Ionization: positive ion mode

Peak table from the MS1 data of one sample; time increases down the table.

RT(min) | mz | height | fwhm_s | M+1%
17.62 | 430.915 | 3.1e1 | 5 | -
17.62 | 107.968 | 1.4e1 | 5 | -
17.62 | 621.407 | 1.4e1 | 5 | -
17.63 | 158.966 | 5.1e1 | 9 | -
17.63 | 716.679 | 3.7e1 | 7 | -
17.63 | 585.491 | 3.1e1 | 10 | -
17.63 | 313.236 | 3.0e1 | 9 | -
17.63 | 559.467 | 2.8e1 | 5 | -
17.63 | 571.456 | 2.8e1 | 4 | -
17.63 | 506.456 | 2.5e1 | 7 | -
17.63 | 473.345 | 2.3e1 | 7 | -
17.63 | 528.420 | 1.9e1 | 5 | -
17.64 | 532.475 | 3.7e1 | 6 | -
17.64 | 669.606 | 3.3e1 | 8 | -
17.64 | 539.518 | 3.2e1 | 4 | -
17.64 | 401.936 | 1.9e1 | 7 | -
17.64 | 492.449 | 1.8e1 | 4 | -
17.65 | 534.489 | 4.2e1 | 7 | -
17.65 | 731.558 | 1.9e1 | 5 | -
17.65 | 135.006 | 1.8e1 | 10 | -
17.65 | 498.395 | 1.7e1 | 8 | -
17.66 | 626.541 | 3.0e1 | 4 | -
17.66 | 469.913 | 2.1e1 | 5 | -
17.66 | 512.402 | 1.4e1 | 5 | -
17.66 | 358.252 | 1.0e1 | 6 | -
17.66 | 633.592 | 5.1e1 | 5 | -
17.66 | 577.537 | 5.1e1 | 4 | -
17.66 | 668.626 | 4.5e1 | 6 | -
17.66 | 546.482 | 4.4e1 | 6 | -
17.66 | 680.673 | 4.1e1 | 5 | -
17.66 | 685.436 | 3.5e1 | 5 | -
17.66 | 519.455 | 2.2e1 | 5 | -
17.66 | 485.367 | 2.0e1 | 5 | -
17.66 | 527.532 | 1.9e1 | 7 | -
17.66 | 515.401 | 1.8e1 | 3 | -
17.67 | 617.553 | 5.3e1 | 4 | -
17.67 | 567.442 | 1.1e1 | 4 | -
17.67 | 250.176 | 1.1e1 | 4 | -
17.68 | 561.500 | 4.2e1 | 4 | -
17.68 | 684.618 | 3.7e1 | 6 | -
17.68 | 570.460 | 3.3e1 | 5 | -
17.68 | 521.476 | 2.9e1 | 6 | -
17.68 | 528.542 | 2.4e1 | 7 | -
17.68 | 124.087 | 1.3e1 | 4 | -
17.69 | 524.509 | 5.2e1 | 5 | -
17.69 | 357.256 | 4.6e1 | 9 | -
17.69 | 537.497 | 4.1e1 | 5 | -
17.69 | 520.470 | 3.4e1 | 14 | -
17.69 | 569.576 | 2.4e1 | 12 | -
17.69 | 761.566 | 2.1e1 | 4 | -
17.70 | 563.521 | 5.0e1 | 7 | -
17.70 | 642.581 | 4.6e1 | 7 | -
17.70 | 547.493 | 4.4e1 | 3 | -
17.70 | 696.644 | 3.3e1 | 4 | -
17.70 | 341.258 | 1.8e1 | 6 | -
17.71 | 601.523 | 5.3e1 | 8 | -
17.71 | 615.548 | 4.3e1 | 5 | -
17.71 | 539.523 | 3.9e1 | 3 | -
17.71 | 673.621 | 3.5e1 | 5 | -
17.71 | 740.688 | 2.4e1 | 3 | -
17.71 | 612.641 | 2.4e1 | 5 | -
17.72 | 549.504 | 4.9e1 | 8 | -
17.72 | 556.576 | 3.1e1 | 6 | -
17.72 | 708.494 | 3.0e1 | 3 | -
17.72 | 509.471 | 3.0e1 | 4 | -
17.72 | 371.272 | 2.1e1 | 5 | -
17.72 | 513.510 | 1.5e1 | 6 | -
17.72 | 540.540 | 5.1e1 | 8 | -
17.72 | 600.528 | 5.1e1 | 7 | -
17.72 | 649.643 | 4.9e1 | 4 | -
17.72 | 492.445 | 2.9e1 | 7 | -
17.72 | 452.398 | 1.7e1 | 4 | -
17.72 | 424.360 | 1.4e1 | 6 | -
17.72 | 136.025 | 1.3e1 | 4 | -
17.73 | 663.652 | 4.6e1 | 4 | -
17.73 | 510.496 | 3.6e1 | 6 | -
17.73 | 445.322 | 3.1e1 | 6 | -
17.73 | 494.471 | 1.5e1 | 5 | -
17.74 | 563.530 | 5.3e1 | 4 | -
17.74 | 670.612 | 4.7e1 | 4 | -
17.74 | 535.480 | 4.0e1 | 6 | -
17.74 | 525.504 | 3.9e1 | 5 | -
17.74 | 523.485 | 3.8e1 | 8 | -
17.74 | 533.465 | 3.4e1 | 3 | -
17.74 | 558.491 | 3.2e1 | 8 | -
17.74 | 654.548 | 2.7e1 | 5 | -
17.74 | 655.560 | 2.2e1 | 6 | -
17.74 | 543.433 | 1.9e1 | 5 | -
17.74 | 503.435 | 1.3e1 | 4 | -
17.75 | 638.648 | 5.1e1 | 5 | -
17.75 | 553.538 | 4.6e1 | 5 | -
17.75 | 537.510 | 4.5e1 | 6 | -
17.75 | 615.555 | 4.4e1 | 7 | -
17.75 | 738.675 | 2.7e1 | 5 | -
17.75 | 304.974 | 2.0e1 | 5 | -
17.76 | 587.512 | 4.5e1 | 6 | -
17.76 | 647.620 | 4.1e1 | 5 | -
17.76 | 763.518 | 3.1e1 | 5 | -
17.76 | 626.533 | 2.4e1 | 3 | -
17.76 | 527.417 | 1.5e1 | 4 | -
17.76 | 393.292 | 1.5e1 | 5 | -
17.77 | 688.658 | 5.2e1 | 5 | -
17.77 | 645.588 | 4.8e1 | 9 | -
17.77 | 659.599 | 3.7e1 | 3 | -
17.77 | 585.502 | 3.4e1 | 8 | -
17.77 | 684.635 | 3.3e1 | 5 | -
17.77 | 406.327 | 3.1e1 | 10 | -
17.77 | 584.608 | 2.8e1 | 8 | -
17.77 | 505.443 | 2.4e1 | 6 | -
17.77 | 555.433 | 2.1e1 | 4 | -
17.77 | 748.757 | 2.0e1 | 4 | -
17.77 | 495.456 | 2.0e1 | 5 | -
17.77 | 391.276 | 1.8e1 | 4 | -
17.77 | 560.509 | 4.4e1 | 6 | -
17.77 | 692.676 | 4.3e1 | 6 | -
17.77 | 522.497 | 4.2e1 | 4 | -
17.77 | 548.512 | 4.0e1 | 2 | -
17.77 | 661.628 | 3.7e1 | 6 | -
17.77 | 730.695 | 3.4e1 | 3 | -
17.77 | 466.420 | 2.1e1 | 3 | -
17.77 | 415.294 | 1.9e1 | 3 | -
17.78 | 573.493 | 4.7e1 | 11 | -
17.78 | 547.483 | 3.4e1 | 2 | -
17.78 | 545.467 | 3.0e1 | 4 | -
17.78 | 470.453 | 1.6e1 | 8 | -
17.82 | 373.799 | 4.1e1 | 3 | -
17.83 | 178.992 | 4.2e1 | 4 | -
17.83 | 272.885 | 4.9e1 | 3 | -
17.83 | 360.801 | 3.3e1 | 2 | -
17.83 | 126.966 | 3.1e1 | 4 | -
17.83 | 592.634 | 2.9e1 | 3 | -
17.84 | 169.977 | 5.4e1 | 3 | -
17.84 | 138.975 | 4.9e1 | 4 | -
17.84 | 240.887 | 3.3e1 | 4 | -
17.84 | 403.810 | 2.9e1 | 3 | -
17.86 | 108.962 | 1.8e1 | 3 | -
17.87 | 479.709 | 2.7e1 | 3 | -
17.87 | 214.888 | 1.9e1 | 4 | -
17.88 | 212.885 | 2.7e1 | 4 | -
17.88 | 217.861 | 2.5e1 | 6 | -
17.89 | 174.954 | 4.5e1 | 5 | -
17.89 | 166.948 | 1.2e1 | 4 | -
17.89 | 500.712 | 1.1e1 | 5 | -
17.90 | 201.980 | 4.8e1 | 5 | -
17.90 | 112.959 | 4.8e1 | 5 | -
17.90 | 293.858 | 3.8e1 | 4 | -
17.90 | 446.704 | 1.9e1 | 4 | -
17.90 | 129.946 | 1.8e1 | 5 | -
17.91 | 294.860 | 2.7e1 | 4 | -
17.92 | 508.705 | 1.1e1 | 4 | -
17.93 | 176.969 | 1.7e1 | 4 | -
17.93 | 375.791 | 1.2e1 | 4 | -
17.93 | 279.871 | 7.8e0 | 4 | -
17.94 | 126.964 | 4.9e1 | 4 | -
17.94 | 110.519 | 3.4e1 | 15 | -
17.94 | 184.984 | 2.7e1 | 5 | -
17.94 | 180.988 | 1.7e1 | 4 | -
17.94 | 391.780 | 1.6e1 | 5 | -
17.94 | 109.970 | 1.1e1 | 3 | -
17.94 | 301.888 | 2.7e1 | 7 | -
17.94 | 100.510 | 2.2e1 | 5 | -
17.94 | 143.039 | 1.4e1 | 5 | -
17.95 | 304.884 | 4.7e1 | 4 | -
17.95 | 330.801 | 1.3e1 | 4 | -
17.95 | 103.959 | 1.1e1 | 5 | -
17.96 | 109.019 | 2.0e1 | 11 | -
17.96 | 153.004 | 2.0e1 | 5 | -
17.97 | 256.889 | 3.6e1 | 5 | -
17.97 | 140.961 | 2.9e1 | 10 | -
17.97 | 148.470 | 1.5e1 | 7 | -
17.97 | 151.949 | 1.5e1 | 6 | -
17.97 | 361.794 | 1.3e1 | 2 | -
17.97 | 170.977 | 1.2e1 | 5 | -
17.98 | 140.957 | 2.4e1 | 6 | -
17.98 | 163.995 | 2.2e1 | 7 | -
17.98 | 129.956 | 1.8e1 | 3 | -
17.99 | 149.954 | 3.7e1 | 9 | -
17.99 | 117.935 | 3.1e1 | 21 | -
17.99 | 183.986 | 2.5e1 | 4 | -
17.99 | 406.793 | 2.3e1 | 3 | -
17.99 | 213.886 | 1.8e1 | 5 | -
18.00 | 156.970 | 4.5e1 | 5 | -
18.00 | 299.910 | 2.7e1 | 5 | -
18.00 | 358.802 | 1.1e1 | 5 | -
18.00 | 112.519 | 6.1e0 | 3 | -
18.01 | 259.888 | 4.9e1 | 4 | -
18.01 | 145.932 | 4.3e1 | 4 | -
18.01 | 102.011 | 1.8e1 | 10 | -
18.02 | 512.820 | 3.4e1 | 10 | -
18.02 | 238.374 | 1.7e1 | 7 | -
18.02 | 525.712 | 1.4e1 | 5 | -
18.02 | 305.897 | 1.4e1 | 7 | -
18.03 | 105.958 | 8.1e0 | 5 | -
18.04 | 276.893 | 2.7e1 | 6 | -
18.04 | 509.717 | 2.6e1 | 5 | -
18.04 | 123.957 | 7.1e0 | 5 | -
18.04 | 109.962 | 6.1e0 | 3 | -
18.05 | 453.778 | 5.2e1 | 3 | -
18.05 | 108.962 | 1.6e1 | 3 | -
18.05 | 261.373 | 8.1e0 | 7 | -
